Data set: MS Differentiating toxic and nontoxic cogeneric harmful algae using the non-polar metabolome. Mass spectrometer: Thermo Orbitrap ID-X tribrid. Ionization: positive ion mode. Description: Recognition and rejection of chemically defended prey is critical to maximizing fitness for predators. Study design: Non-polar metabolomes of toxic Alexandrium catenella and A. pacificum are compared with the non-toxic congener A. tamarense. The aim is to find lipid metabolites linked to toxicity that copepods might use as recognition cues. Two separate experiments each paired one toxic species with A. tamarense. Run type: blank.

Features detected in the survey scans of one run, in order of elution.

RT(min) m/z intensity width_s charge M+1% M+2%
2.77 320.256 5.3e4 6 - - -
2.77 896.667 5.1e4 6 - - -
2.78 467.493 5.3e5 3 1 36 -
2.78 787.682 4.5e5 5 - - -
2.78 812.715 3.6e5 3 1 41 -
2.78 992.745 2.4e5 4 1 58 -
2.78 404.373 1.9e5 3 - - -
2.78 173.448 1.9e5 2 - - -
2.78 594.494 1.7e5 4 - - -
2.78 830.725 1.6e5 6 - - -
2.78 564.410 1.5e5 3 - - -
2.78 545.454 1.4e5 4 - - -
2.78 527.403 1.3e5 5 2 65 -
2.78 826.730 9.4e4 7 - - -
2.78 789.455 8.9e4 3 - - -
2.78 450.319 8.9e4 8 - - -
2.78 817.945 8.8e4 7 - - -
2.78 712.557 6.6e4 4 - - -
2.78 850.786 6.5e4 7 - - -
2.78 638.572 6.2e4 6 - - -
2.79 355.368 4.1e5 4 1 30 -
2.79 413.410 2.4e5 2 1 36 -
2.79 446.436 1.9e5 4 1 29 -
2.79 582.420 1.9e5 5 1 37 -
2.79 392.373 1.8e5 3 - - -
2.79 444.405 1.8e5 4 1 27 -
2.79 569.365 1.5e5 4 - - -
2.79 568.530 1.3e5 4 - - -
2.79 592.441 1.3e5 3 - - -
2.79 779.623 1.2e5 3 - - -
2.79 395.304 1.2e5 6 - - -
2.79 646.509 1.2e5 3 - - -
2.79 473.318 1.2e5 3 - - -
2.79 844.740 1.1e5 6 1 66 -
2.79 505.390 1.1e5 4 2 66 -
2.79 1246.419 1.1e5 3 - - -
2.79 469.473 1.0e5 3 - - -
2.79 375.347 9.3e4 2 - - -
2.79 532.457 7.9e4 3 - - -
2.79 551.551 7.1e4 5 - - -
2.79 570.509 5.5e4 3 - - -
2.79 610.577 5.5e4 6 - - -
2.79 530.442 5.3e4 4 - - -
2.80 560.423 2.9e5 3 1 46 -
2.80 928.693 2.8e5 3 1 51 -
2.80 431.384 2.7e5 11 1 23 -
2.80 948.719 2.7e5 4 1 49 -
2.80 574.438 2.4e5 2 - - -
2.80 610.452 1.9e5 4 - - -
2.80 587.376 1.3e5 3 - - -
2.80 518.376 1.0e5 3 - - -
2.80 429.405 9.4e4 4 - - -
2.80 609.455 8.8e4 2 - - -
2.80 411.394 7.7e4 3 - - -
2.80 794.599 5.2e4 2 - - -
2.81 763.606 5.2e5 4 - - -
2.81 522.436 4.9e5 3 1 29 -
2.81 406.280 2.2e5 10 1 22 -
2.81 397.329 8.4e4 3 - - -
2.81 312.326 7.1e4 4 - - -
2.81 805.550 7.0e4 6 - - -
2.81 852.641 6.2e4 4 - - -
2.81 483.878 5.7e4 2 - - -
2.81 1275.441 5.6e4 3 - - -
2.82 904.693 3.7e5 3 1 44 11
2.82 527.392 1.6e5 5 - - -
2.82 459.416 1.3e5 4 - - -
2.82 420.405 1.2e5 3 - - -
2.82 409.271 1.0e5 6 - - -
2.82 534.418 7.6e4 3 - - -
2.82 546.407 6.7e4 8 - - -
2.82 178.123 5.2e4 11 - - -
2.82 824.609 5.0e4 3 - - -
2.83 636.505 5.2e5 5 1 41 -
2.83 742.604 1.7e5 3 1 48 -
2.83 383.204 1.4e5 21 - - -
2.83 428.457 1.3e5 4 - - -
2.83 429.240 1.1e5 10 - - -
2.83 435.322 9.5e4 8 - - -
2.83 446.420 6.0e4 3 - - -
2.83 423.345 5.3e4 3 - - -
2.84 856.639 5.4e4 4 - - -
2.84 884.667 5.1e5 4 1 55 16
2.84 483.366 3.2e5 3 1 22 -
2.84 860.667 2.9e5 4 1 49 18
2.84 550.468 2.0e5 6 1 32 -
2.84 478.410 1.8e5 3 1 27 -
2.84 506.441 1.2e5 3 - - -
2.84 395.304 6.9e4 3 - - -
2.85 425.447 1.5e5 4 1 37 -
2.85 674.540 9.5e4 4 1 69 -
2.85 439.462 6.7e4 4 - - -
2.85 641.460 5.5e4 4 - - -
2.86 642.436 2.7e5 3 1 45 -
2.86 712.515 2.6e5 3 1 45 -
2.86 683.463 6.4e4 3 - - -
2.86 592.566 5.8e4 5 - - -
2.87 816.641 3.0e5 4 1 49 12
2.87 670.468 2.4e5 3 1 45 -
2.87 786.515 9.4e4 3 1 38 -
2.87 726.530 9.1e4 3 - - -
2.87 976.599 7.4e4 4 1 64 -
2.88 593.555 2.2e5 4 1 38 -
2.88 439.339 1.3e5 4 - - -
2.88 497.486 1.1e5 5 - - -
2.88 434.384 6.1e4 3 - - -
2.88 462.415 6.0e4 3 - - -
2.89 698.578 1.9e5 3 1 47 -
2.89 827.760 8.7e4 4 1 40 -
2.90 592.478 2.9e5 5 1 32 -
2.90 754.604 1.0e5 3 - - -
2.90 672.541 5.7e4 8 1 50 -
2.91 804.264 4.0e5 3 1 57 34
2.91 803.243 3.7e5 3 1 52 40
2.91 772.615 3.4e5 4 1 48 -
2.91 597.434 1.8e5 4 1 43 -
2.91 451.462 1.3e5 2 - - -
2.91 620.510 1.1e5 4 1 48 -
2.91 781.188 1.0e5 3 1 69 29
2.91 511.502 9.4e4 3 - - -
2.91 662.556 6.0e4 3 - - -
2.92 453.442 8.5e4 8 - - -
2.92 471.452 7.8e4 11 - - -
2.92 768.473 5.9e4 2 - - -
2.92 465.478 5.4e4 3 - - -
2.94 728.589 3.1e5 4 1 59 -
2.94 628.515 5.9e4 8 - - -
2.96 654.551 2.9e5 4 1 39 -
2.96 506.441 2.0e5 3 - - -
2.96 173.448 1.3e5 6 - - -
2.96 511.397 1.0e5 4 - - -
2.96 534.473 9.6e4 3 - - -
2.96 552.197 8.3e4 4 - - -
2.96 488.394 7.6e4 4 - - -
2.96 1150.019 7.2e4 4 - - -
2.96 839.884 7.0e4 4 - - -
2.96 838.881 6.9e4 4 - - -
2.96 754.703 5.7e4 6 - - -
2.96 407.340 5.3e4 6 - - -
2.97 1128.119 5.2e5 3 1 82 27
2.97 824.865 2.5e5 6 1 53 29
2.97 484.520 2.0e5 7 1 31 -
2.97 457.485 1.9e5 6 1 29 -
2.97 710.578 1.5e5 4 1 49 -
2.97 437.435 9.4e4 4 - - -
2.97 647.536 7.9e4 6 1 39 -
2.97 482.493 7.7e4 6 1 36 -
2.97 776.685 5.3e4 6 - - -
2.97 427.437 4.2e5 7 1 35 -
2.97 684.562 4.1e5 3 1 26 -
2.97 707.722 3.7e5 6 - - -
2.97 776.495 1.2e5 3 1 39 -
2.97 748.463 1.1e5 4 - - -
2.97 312.326 6.4e4 4 - - -
2.97 495.488 6.0e4 4 - - -
2.97 624.541 5.8e4 7 - - -
2.98 787.692 2.2e5 6 1 47 -
2.98 753.419 1.4e5 3 1 36 -
2.98 594.582 1.3e5 6 - - -
2.98 818.542 7.4e4 4 1 74 -
2.98 1151.023 6.6e4 3 - - -
2.98 545.418 5.1e4 4 - - -
2.99 809.674 2.1e5 7 1 61 15
2.99 454.227 9.6e4 3 - - -
2.99 822.604 8.4e4 3 - - -
2.99 552.535 7.5e4 4 - - -
2.99 584.489 6.0e4 8 - - -
2.99 452.229 6.0e4 4 - - -
2.99 486.499 5.9e4 8 - - -
2.99 762.753 5.1e4 3 - - -
2.99 499.284 5.1e4 3 - - -
3.00 612.163 3.5e5 4 1 34 31
3.00 553.408 2.3e5 4 1 39 -
3.00 548.452 1.5e5 4 1 37 -
3.00 608.598 1.3e5 4 1 47 -
3.00 595.585 9.9e4 4 - - -
3.00 336.326 9.4e4 6 - - -
3.00 454.462 5.1e4 8 - - -
3.01 640.536 3.4e5 4 1 34 -
3.01 728.701 1.8e5 7 1 49 17
3.01 822.482 1.6e5 3 1 53 -
3.01 708.725 1.0e5 5 - - -
3.01 608.877 6.1e4 12 - - -
3.01 938.714 5.8e4 7 - - -
3.01 466.535 5.1e4 4 - - -
3.02 829.584 5.2e5 3 1 46 10
3.02 828.563 1.3e5 3 1 53 -
3.02 806.508 7.7e4 4 1 74 -
3.02 576.483 7.4e4 4 - - -
3.02 757.544 6.1e4 4 1 64 -
3.02 880.672 5.9e4 8 - - -
3.02 1042.786 5.8e4 4 - - -
3.02 494.411 5.7e4 7 - - -
3.03 173.449 1.2e5 7 - - -
3.03 780.620 8.9e4 4 - - -
3.03 866.656 6.9e4 6 - - -
3.03 766.465 5.1e4 3 - - -
3.04 666.552 2.9e5 3 - - -
3.04 770.599 8.4e4 4 - - -
3.04 352.898 6.9e4 12 - - -
